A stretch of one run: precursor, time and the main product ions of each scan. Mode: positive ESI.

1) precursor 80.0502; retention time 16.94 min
{80.050, 100}
{54.035, 8}
{53.040, 40}
{53.003, 3}
{51.024, 2}

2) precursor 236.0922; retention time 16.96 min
{236.091, 100}
{219.175, 14}
{219.113, 38}
{218.101, 25}
{218.081, 17}
{208.097, 15}
{196.171, 27}
{195.116, 12}
{194.082, 42}
{192.066, 13}
{190.086, 30}
{177.055, 13}
{176.071, 12}
{159.117, 14}
{159.092, 27}
{148.076, 12}
{135.118, 12}
{133.102, 12}
{131.086, 11}
{127.039, 10}
{123.081, 11}
{121.102, 35}
{111.045, 11}
{109.102, 27}
{107.086, 30}
{95.087, 52}
{95.050, 56}
{93.070, 38}
{91.055, 13}
{85.029, 13}
{83.050, 12}
{81.071, 59}
{81.034, 16}
{79.055, 17}
{71.050, 15}
{67.055, 30}

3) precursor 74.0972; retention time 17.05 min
{74.097, 100}
{58.030, 1}
{57.034, 4}
{56.050, 15}

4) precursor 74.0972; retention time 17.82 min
{74.097, 100}
{58.030, 2}
{57.046, 1}
{57.034, 3}
{56.050, 14}

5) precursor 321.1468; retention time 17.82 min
{321.146, 100}
{293.335, 2}
{217.083, 2}
{213.034, 2}
{205.956, 2}
{166.157, 2}
{160.113, 2}
{123.864, 2}
{107.086, 2}
{81.953, 2}

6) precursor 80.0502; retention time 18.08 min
{80.050, 100}
{54.035, 9}
{53.040, 37}
{53.003, 2}
{51.024, 2}

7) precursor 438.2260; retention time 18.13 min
{438.224, 100}
{243.569, 4}
{112.298, 3}

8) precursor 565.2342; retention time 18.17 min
{311.140, 10}
{295.227, 5}
{294.114, 8}
{256.106, 16}
{255.102, 100}
{207.081, 5}
{197.096, 17}
{188.071, 7}
{179.086, 5}
{130.065, 10}

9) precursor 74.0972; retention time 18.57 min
{74.097, 100}
{58.030, 2}
{57.046, 1}
{57.034, 3}
{56.050, 14}

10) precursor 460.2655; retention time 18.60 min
{460.266, 100}
{417.243, 17}
{416.301, 16}
{416.240, 71}
{398.289, 12}
{398.233, 10}
{380.282, 8}
{287.143, 3}
{286.141, 16}
{120.066, 18}
{102.056, 3}
{74.061, 12}
{62.983, 8}

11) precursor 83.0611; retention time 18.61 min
{83.061, 100}
{76.096, 2}
{56.050, 21}
{55.055, 11}
{50.907, 2}

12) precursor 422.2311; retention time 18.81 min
{404.218, 33}
{365.278, 100}
{308.147, 37}
{61.992, 14}
{50.988, 13}

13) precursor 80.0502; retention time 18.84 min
{80.050, 100}
{54.035, 9}
{53.040, 39}
{53.003, 2}

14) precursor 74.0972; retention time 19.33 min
{74.097, 100}
{58.030, 1}
{57.046, 1}
{57.034, 3}
{56.050, 14}

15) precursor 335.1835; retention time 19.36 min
{335.220, 48}
{335.183, 100}

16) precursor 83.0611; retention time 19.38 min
{83.061, 100}
{56.050, 21}
{55.055, 9}

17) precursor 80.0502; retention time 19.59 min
{80.050, 100}
{54.035, 10}
{53.040, 34}
{53.003, 2}
{51.024, 2}

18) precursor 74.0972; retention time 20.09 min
{74.097, 100}
{58.030, 2}
{57.054, 1}
{57.046, 1}
{57.034, 3}
{56.050, 14}

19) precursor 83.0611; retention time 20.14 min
{83.061, 100}
{56.050, 21}
{55.055, 6}
{50.071, 2}

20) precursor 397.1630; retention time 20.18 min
{397.161, 100}
{217.079, 3}
{216.076, 24}
{215.203, 2}
{95.069, 2}
{90.966, 2}
{89.096, 2}
{83.044, 2}
{80.949, 2}

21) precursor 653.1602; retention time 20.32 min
{653.160, 100}
{623.149, 9}
{622.142, 25}
{579.152, 3}
{578.148, 7}
{564.134, 2}
{552.146, 7}
{551.141, 10}
{550.133, 7}
{549.127, 3}
{537.123, 2}
{536.120, 7}
{535.114, 7}
{534.128, 1}
{522.139, 2}
{520.116, 2}
{519.111, 3}
{518.103, 5}
{507.116, 2}
{493.753, 1}
{491.121, 1}
{413.083, 2}
{313.077, 2}
{312.069, 11}
{310.054, 3}
{300.071, 1}
{283.068, 2}
{282.059, 2}
{271.045, 2}
{270.060, 2}
{253.087, 7}
{193.789, 1}
{180.020, 1}
{69.049, 1}
{64.999, 1}
{60.921, 1}

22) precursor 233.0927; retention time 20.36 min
{233.096, 100}
{216.113, 13}
{216.086, 14}
{216.065, 18}
{215.082, 44}
{206.082, 6}
{205.099, 4}
{197.072, 4}
{188.091, 4}
{188.071, 13}
{187.087, 21}
{185.072, 8}
{174.078, 5}
{173.072, 20}
{160.076, 3}
{159.091, 5}
{145.028, 3}
{138.055, 14}
{129.071, 4}
{126.055, 17}
{124.040, 4}
{122.060, 3}
{119.061, 6}
{117.070, 4}
{110.060, 7}
{109.029, 4}
{108.045, 16}
{105.071, 6}
{97.029, 4}
{95.013, 5}
{91.055, 17}
{81.034, 31}
{80.050, 5}
{75.078, 3}
{73.029, 12}

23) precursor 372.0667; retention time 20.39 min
{327.010, 14}
{251.001, 12}
{174.993, 10}
{98.985, 100}
{89.060, 5}
{73.029, 4}

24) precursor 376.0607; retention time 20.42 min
{331.002, 22}
{254.996, 5}
{252.998, 9}
{176.990, 5}
{174.992, 6}
{137.060, 16}
{98.985, 100}

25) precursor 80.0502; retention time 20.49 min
{80.050, 100}
{54.035, 9}
{53.998, 2}
{53.040, 36}
{51.024, 2}

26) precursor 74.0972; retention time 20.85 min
{74.097, 100}
{58.030, 2}
{57.054, 1}
{57.035, 3}
{56.050, 14}

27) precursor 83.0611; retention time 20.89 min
{83.061, 100}
{56.050, 20}
{55.055, 6}
{52.006, 2}

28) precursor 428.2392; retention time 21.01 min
{428.240, 100}
{410.229, 2}
{399.232, 11}
{398.229, 42}
{381.223, 9}
{380.219, 26}
{106.051, 2}
{81.070, 2}
{62.983, 23}

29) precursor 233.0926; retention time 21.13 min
{233.096, 100}
{216.115, 5}
{216.087, 10}
{216.066, 10}
{215.082, 48}
{206.081, 4}
{205.098, 6}
{198.055, 3}
{197.071, 5}
{192.066, 4}
{188.091, 3}
{188.071, 16}
{187.088, 19}
{185.071, 6}
{175.132, 3}
{174.056, 3}
{173.133, 3}
{173.072, 14}
{172.087, 3}
{166.050, 4}
{161.071, 4}
{160.076, 10}
{138.055, 15}
{126.056, 12}
{122.061, 3}
{119.061, 4}
{110.060, 11}
{108.045, 11}
{105.070, 4}
{96.923, 3}
{94.065, 3}
{93.071, 5}
{91.055, 6}
{81.034, 20}
{80.051, 3}
{73.029, 10}

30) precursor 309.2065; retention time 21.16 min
{309.206, 51}
{292.199, 11}
{291.197, 55}
{273.184, 10}
{143.086, 4}
{135.117, 5}
{135.081, 5}
{121.102, 5}
{117.092, 4}
{114.064, 11}
{113.060, 100}
{109.102, 5}
{109.065, 4}
{107.086, 6}
{105.071, 5}
{95.086, 5}
{95.050, 20}
{93.070, 19}
{91.055, 7}
{85.066, 27}
{81.071, 16}
{79.055, 5}
{69.071, 6}
{67.055, 18}
{59.050, 14}
{57.071, 5}
{57.034, 7}

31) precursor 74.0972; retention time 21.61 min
{74.097, 100}
{58.030, 2}
{57.046, 1}
{57.034, 3}
{56.050, 14}

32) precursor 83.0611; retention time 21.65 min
{83.061, 100}
{56.050, 21}
{55.055, 16}

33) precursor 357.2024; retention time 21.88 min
{357.201, 100}
{316.286, 5}
{220.101, 3}
{217.081, 7}
{151.063, 5}
{89.060, 4}
{81.071, 7}
{74.061, 5}

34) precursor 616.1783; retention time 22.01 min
{616.179, 100}
{558.168, 33}
{557.165, 69}
{499.156, 19}
{498.151, 62}
{497.143, 10}
{412.246, 5}

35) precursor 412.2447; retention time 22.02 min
{412.245, 100}
{395.305, 6}
{394.233, 12}
{324.327, 12}
{322.841, 6}
{310.667, 6}
{243.738, 5}
{135.117, 6}
{95.086, 9}
{93.071, 6}
{90.977, 9}
{89.060, 6}
{82.946, 5}
{81.071, 11}
{80.949, 12}
{72.082, 7}
{67.055, 6}
{53.040, 5}

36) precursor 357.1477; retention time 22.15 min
{357.148, 100}
{317.898, 5}
{317.136, 8}
{296.193, 4}
{149.133, 4}
{135.081, 4}
{130.050, 4}
{109.102, 5}
{106.095, 4}
{95.086, 7}
{89.060, 4}

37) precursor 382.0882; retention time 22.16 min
{382.089, 46}
{279.196, 8}
{101.060, 100}
{59.050, 50}

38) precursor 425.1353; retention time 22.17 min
{425.133, 9}
{358.152, 19}
{357.194, 4}
{357.148, 100}
{89.060, 6}

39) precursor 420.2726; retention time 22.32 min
{420.275, 100}
{358.272, 8}
{226.952, 10}
{216.923, 18}
{132.960, 4}
{90.977, 33}
{80.948, 28}
{71.086, 5}
{69.907, 4}

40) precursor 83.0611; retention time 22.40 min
{83.061, 100}
{61.466, 4}
{56.050, 20}
{53.617, 4}

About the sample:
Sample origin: Cyrtopodium glutiniferum
Acquired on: Q Exactive Plus
Study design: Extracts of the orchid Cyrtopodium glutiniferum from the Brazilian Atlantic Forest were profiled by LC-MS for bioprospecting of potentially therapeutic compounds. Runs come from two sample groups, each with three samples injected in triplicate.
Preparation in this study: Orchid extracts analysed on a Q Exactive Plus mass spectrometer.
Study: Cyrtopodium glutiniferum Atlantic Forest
